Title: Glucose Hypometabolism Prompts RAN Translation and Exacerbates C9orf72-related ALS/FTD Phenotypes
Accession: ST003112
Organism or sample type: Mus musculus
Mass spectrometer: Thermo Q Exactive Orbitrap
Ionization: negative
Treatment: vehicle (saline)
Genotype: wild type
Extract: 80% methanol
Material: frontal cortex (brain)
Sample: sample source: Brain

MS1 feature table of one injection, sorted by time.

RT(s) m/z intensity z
698 278.034 1.5e5 -
698 266.088 1.4e5 -
698 265.019 7.8e4 -
698 191.056 7.6e4 -
698 140.002 7.0e4 -
698 140.022 5.5e4 -
698 390.981 4.7e4 -
698 295.966 4.5e4 -
698 141.030 4.3e4 -
698 183.041 4.0e4 -
698 137.003 3.9e4 -
698 139.999 3.7e4 -
698 239.140 3.5e4 -
698 137.986 3.4e4 -
698 180.030 2.5e4 -
699 405.043 1.7e5 -
699 170.997 1.4e5 -
699 558.132 1.0e5 -
699 360.070 9.6e4 -
699 353.072 8.4e4 -
699 156.066 7.8e4 -
699 401.057 7.4e4 -
699 143.071 7.1e4 -
699 112.988 6.0e4 -
699 418.075 5.9e4 -
699 323.098 5.0e4 -
699 381.030 4.4e4 -
699 169.098 3.8e4 -
699 183.008 3.8e4 -
699 191.010 3.6e4 -
699 184.061 3.6e4 -
699 116.983 3.6e4 -
699 313.004 3.6e4 -
699 129.032 3.5e4 -
699 171.077 3.3e4 -
699 167.046 3.0e4 -
699 209.009 3.0e4 -
699 135.050 2.7e4 -
699 150.056 2.4e4 -
699 407.106 2.2e4 -
701 200.056 2.6e5 -
701 347.038 1.8e5 -
701 306.989 1.6e5 -
701 304.043 1.1e5 -
701 363.033 1.0e5 -
701 333.059 8.4e4 -
701 362.049 8.4e4 -
701 421.038 8.2e4 -
701 248.983 8.0e4 -
701 270.968 5.2e4 -
701 237.124 4.3e4 -
701 182.045 4.2e4 -
701 108.045 4.0e4 -
701 372.970 3.9e4 -
701 257.176 3.7e4 -
701 157.006 3.4e4 -
701 376.064 3.3e4 -
701 213.026 2.8e4 -
701 152.996 2.8e4 -
701 172.025 2.8e4 -
701 112.012 2.6e4 -
701 130.042 2.2e4 -
702 281.044 2.6e5 -
702 211.001 2.3e5 -
702 459.031 2.0e5 -
702 401.025 1.8e5 -
702 172.958 1.4e5 -
702 312.025 1.3e5 -
702 536.095 9.1e4 -
702 311.015 8.8e4 -
702 392.012 8.3e4 -
702 533.031 5.3e4 -
702 343.020 4.4e4 -
702 83.025 3.2e4 -
702 100.985 2.9e4 -
702 157.061 2.9e4 -
702 117.075 2.7e4 -
702 168.030 2.4e4 -
703 99.006 2.0e5 -
703 364.052 7.3e4 -
703 115.076 3.7e4 -
703 115.015 2.6e4 -
704 221.060 1.7e5 -
704 131.091 4.1e4 -
704 165.066 3.9e4 -
705 337.041 1.2e5 -
705 123.009 1.1e5 -
705 243.027 1.1e5 -
705 98.967 9.1e4 -
705 157.014 6.2e4 -
707 71.014 3.0e5 -
707 233.078 1.1e5 -
707 426.042 9.0e4 -
707 315.060 8.8e4 -
708 253.050 1.2e5 -
708 179.014 1.0e5 -
708 116.007 9.3e4 -
709 75.877 1.4e5 -
710 372.074 2.5e5 -
710 228.027 1.4e5 -
